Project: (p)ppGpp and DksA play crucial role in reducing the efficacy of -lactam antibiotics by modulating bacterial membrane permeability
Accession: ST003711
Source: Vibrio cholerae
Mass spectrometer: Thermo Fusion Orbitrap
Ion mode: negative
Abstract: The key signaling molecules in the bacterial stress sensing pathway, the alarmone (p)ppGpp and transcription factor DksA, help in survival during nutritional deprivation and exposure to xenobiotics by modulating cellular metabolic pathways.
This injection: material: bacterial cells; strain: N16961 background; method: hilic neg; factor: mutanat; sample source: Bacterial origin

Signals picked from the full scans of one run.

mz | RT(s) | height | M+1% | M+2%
112.9991 | 402 | 7.7e3 | - | -
171.8742 | 402 | 6.4e3 | - | -
373.2095 | 402 | 5.6e3 | - | -
92.9278 | 404 | 3.1e4 | - | -
169.8771 | 404 | 1.6e4 | - | -
462.7711 | 404 | 8.4e3 | - | -
366.8564 | 404 | 7.6e3 | - | -
169.0869 | 404 | 6.4e3 | - | -
500.7268 | 404 | 6.0e3 | - | -
112.0232 | 404 | 5.2e3 | - | -
438.7264 | 404 | 4.9e3 | - | -
127.0147 | 404 | 4.6e3 | - | -
167.8775 | 405 | 1.8e4 | - | -
112.8959 | 405 | 9.3e3 | - | -
345.1782 | 405 | 8.9e3 | - | -
504.7870 | 405 | 7.7e3 | - | -
560.7480 | 405 | 7.2e3 | - | -
478.7449 | 405 | 7.2e3 | - | -
464.7683 | 405 | 6.4e3 | - | -
232.8375 | 405 | 5.7e3 | - | -
119.0249 | 405 | 5.6e3 | - | -
236.9713 | 405 | 5.2e3 | - | -
110.8988 | 407 | 4.6e4 | - | -
486.8154 | 407 | 1.3e4 | - | -
330.8147 | 407 | 8.8e3 | - | -
344.8488 | 407 | 6.9e3 | - | -
336.8879 | 407 | 6.6e3 | - | -
562.7454 | 407 | 6.6e3 | - | -
326.1878 | 407 | 5.8e3 | - | -
440.7237 | 407 | 5.8e3 | - | -
578.7195 | 407 | 4.7e3 | - | -
118.9694 | 409 | 2.4e4 | - | -
176.8433 | 409 | 1.6e4 | - | -
159.9652 | 409 | 1.1e4 | - | -
180.8399 | 409 | 1.1e4 | - | -
143.9155 | 409 | 1.1e4 | - | -
256.8822 | 409 | 7.0e3 | - | -
248.8115 | 409 | 7.0e3 | - | -
526.7687 | 409 | 6.9e3 | - | -
586.7902 | 409 | 6.1e3 | - | -
470.8413 | 409 | 6.0e3 | - | -
141.0920 | 409 | 5.4e3 | - | -
155.0713 | 409 | 5.1e3 | - | -
136.9910 | 409 | 5.0e3 | - | -
227.0049 | 411 | 3.1e4 | - | -
254.8848 | 411 | 1.8e4 | - | -
273.0319 | 411 | 1.6e4 | - | -
174.9924 | 411 | 1.4e4 | - | -
502.7895 | 411 | 1.3e4 | - | -
251.0709 | 411 | 1.2e4 | - | -
328.8173 | 411 | 1.1e4 | - | -
187.0976 | 411 | 1.1e4 | - | -
378.2279 | 411 | 1.0e4 | - | -
270.9161 | 411 | 7.5e3 | - | -
488.8132 | 411 | 7.4e3 | - | -
160.9113 | 411 | 7.1e3 | - | -
125.9001 | 411 | 4.6e3 | - | -
354.8594 | 413 | 8.6e3 | - | -
417.3225 | 413 | 8.3e3 | - | -
584.7926 | 413 | 7.8e3 | - | -
173.0819 | 413 | 5.8e3 | - | -
177.0920 | 413 | 5.7e3 | - | -
167.9832 | 413 | 4.7e3 | - | -
701.1918 | 414 | 3.6e4 | - | -
763.1918 | 414 | 2.4e4 | - | -
227.0440 | 414 | 2.1e4 | - | -
150.0018 | 414 | 1.1e4 | - | -
703.1880 | 414 | 1.0e4 | - | -
205.1598 | 414 | 7.3e3 | - | -
390.2946 | 414 | 7.2e3 | - | -
222.9681 | 414 | 5.9e3 | - | -
223.0201 | 414 | 5.9e3 | - | -
192.9585 | 414 | 5.3e3 | - | -
360.9325 | 414 | 4.8e3 | - | -
823.2135 | 416 | 1.8e4 | - | -
262.9553 | 416 | 8.1e3 | - | -
172.9579 | 416 | 8.0e3 | - | -
230.8403 | 416 | 7.7e3 | - | -
185.0819 | 416 | 7.3e3 | - | -
159.1025 | 416 | 7.2e3 | - | -
225.1861 | 416 | 6.8e3 | - | -
125.0355 | 416 | 6.4e3 | - | -
143.9913 | 416 | 6.3e3 | - | -
312.8487 | 416 | 6.0e3 | - | -
151.0399 | 416 | 4.7e3 | - | -
99.0062 | 418 | 2.5e4 | - | -
178.8429 | 418 | 1.4e4 | - | -
246.8143 | 418 | 9.2e3 | - | -
368.8932 | 418 | 8.6e3 | - | -
158.9116 | 418 | 7.9e3 | - | -
135.0311 | 418 | 6.8e3 | - | -
262.8456 | 418 | 6.6e3 | - | -
247.0491 | 418 | 6.6e3 | - | -
360.8227 | 418 | 5.8e3 | - | -
163.0399 | 418 | 5.8e3 | - | -
122.0327 | 418 | 5.6e3 | - | -
213.1497 | 418 | 5.3e3 | - | -
121.0391 | 418 | 4.8e3 | - | -
264.8428 | 418 | 4.6e3 | - | -
272.8562 | 420 | 1.6e4 | - | -
236.9186 | 420 | 1.5e4 | - | -
134.9255 | 420 | 1.3e4 | - | -
370.8151 | 420 | 1.1e4 | - | -
334.8958 | 420 | 1.1e4 | - | -
228.8481 | 420 | 1.0e4 | - | -
94.9804 | 420 | 7.6e3 | - | -
123.0279 | 420 | 6.9e3 | - | -
608.8370 | 420 | 6.7e3 | - | -
328.8228 | 420 | 6.5e3 | - | -
92.0252 | 420 | 6.3e3 | - | -
318.8644 | 420 | 5.7e3 | - | -
171.0661 | 420 | 5.4e3 | - | -
127.0399 | 420 | 5.1e3 | - | -
378.8856 | 420 | 4.6e3 | - | -
514.8179 | 420 | 4.6e3 | - | -
270.8588 | 421 | 3.2e4 | - | -
334.8384 | 421 | 2.4e4 | - | -
236.8613 | 421 | 2.3e4 | - | -
160.9492 | 421 | 2.3e4 | - | -
370.8333 | 421 | 2.1e4 | - | -
326.8253 | 421 | 1.4e4 | - | -
468.8103 | 421 | 1.4e4 | - | -
116.9594 | 421 | 1.4e4 | - | -
530.7926 | 421 | 1.2e4 | - | -
424.8022 | 421 | 1.1e4 | - | -
624.8110 | 421 | 9.3e3 | - | -
336.8367 | 421 | 7.0e3 | - | -
432.8728 | 421 | 5.8e3 | - | -
664.7463 | 421 | 5.3e3 | - | -
468.7919 | 421 | 5.1e3 | - | -
252.8926 | 423 | 5.8e4 | - | -
827.2682 | 423 | 4.6e4 | - | -
350.8696 | 423 | 4.4e4 | - | -
394.8595 | 423 | 4.1e4 | - | -
296.8824 | 423 | 3.3e4 | - | -
448.8468 | 423 | 3.2e4 | - | -
492.8370 | 423 | 2.8e4 | - | -
432.8153 | 423 | 1.7e4 | - | -
224.1657 | 423 | 1.7e4 | - | -
564.7899 | 423 | 1.6e4 | - | -
254.8907 | 423 | 1.4e4 | - | -
264.9610 | 423 | 1.2e4 | - | -
396.8576 | 423 | 1.1e4 | - | -
336.8541 | 423 | 7.8e3 | - | -
380.8440 | 423 | 6.5e3 | - | -
298.8806 | 423 | 5.7e3 | - | -
280.8875 | 425 | 5.1e4 | - | -
378.8646 | 425 | 4.6e4 | - | -
114.9801 | 425 | 4.6e4 | - | -
476.8417 | 425 | 3.5e4 | - | -
286.8901 | 425 | 3.1e4 | - | -
384.8672 | 425 | 2.8e4 | - | -
482.8442 | 425 | 2.6e4 | - | -
590.8139 | 425 | 2.0e4 | - | -
576.8167 | 425 | 1.9e4 | - | -
644.8011 | 425 | 1.7e4 | - | -
386.8646 | 425 | 1.7e4 | - | -
118.9306 | 425 | 1.5e4 | - | -
288.8874 | 425 | 1.4e4 | - | -
484.8420 | 425 | 1.4e4 | - | -
380.8627 | 425 | 1.3e4 | - | -
282.8856 | 425 | 9.7e3 | - | -
144.9544 | 425 | 8.8e3 | - | -
100.9645 | 425 | 7.5e3 | - | -
492.8561 | 427 | 5.8e4 | - | -
648.8545 | 427 | 4.7e4 | - | -
672.7952 | 427 | 4.5e4 | - | -
324.9135 | 427 | 4.5e4 | - | -
786.7879 | 427 | 4.1e4 | - | -
156.4682 | 427 | 4.0e4 | - | -
396.8939 | 427 | 3.5e4 | - | -
298.9170 | 427 | 2.6e4 | - | -
330.8982 | 427 | 2.6e4 | - | -
426.8777 | 427 | 2.4e4 | - | -
143.9704 | 427 | 2.1e4 | - | -
786.7675 | 427 | 2.0e4 | - | -
212.9574 | 427 | 1.5e4 | - | -
230.9234 | 427 | 1.4e4 | - | -
626.8086 | 427 | 8.0e3 | - | -
352.8689 | 428 | 5.4e4 | - | -
648.8765 | 428 | 4.7e4 | - | -
356.9417 | 428 | 4.5e4 | - | -
688.7896 | 428 | 4.1e4 | - | -
139.9755 | 428 | 3.8e4 | - | -
744.8531 | 428 | 3.7e4 | - | -
178.9726 | 434 | 5.8e4 | - | -
227.0049 | 434 | 5.1e4 | - | -
576.9519 | 434 | 3.9e4 | - | -
630.9599 | 434 | 3.2e4 | - | -
84.9905 | 434 | 3.0e4 | - | -
794.9658 | 434 | 2.7e4 | - | -
238.9682 | 434 | 2.6e4 | - | -
510.9798 | 434 | 2.4e4 | - | -
166.9937 | 436 | 3.3e4 | - | -
569.0039 | 436 | 2.0e4 | - | -
628.9663 | 436 | 2.0e4 | - | -
126.9837 | 436 | 1.7e4 | - | -
666.9424 | 436 | 1.6e4 | - | -
741.9572 | 436 | 1.4e4 | - | -
632.9521 | 437 | 4.0e4 | - | -
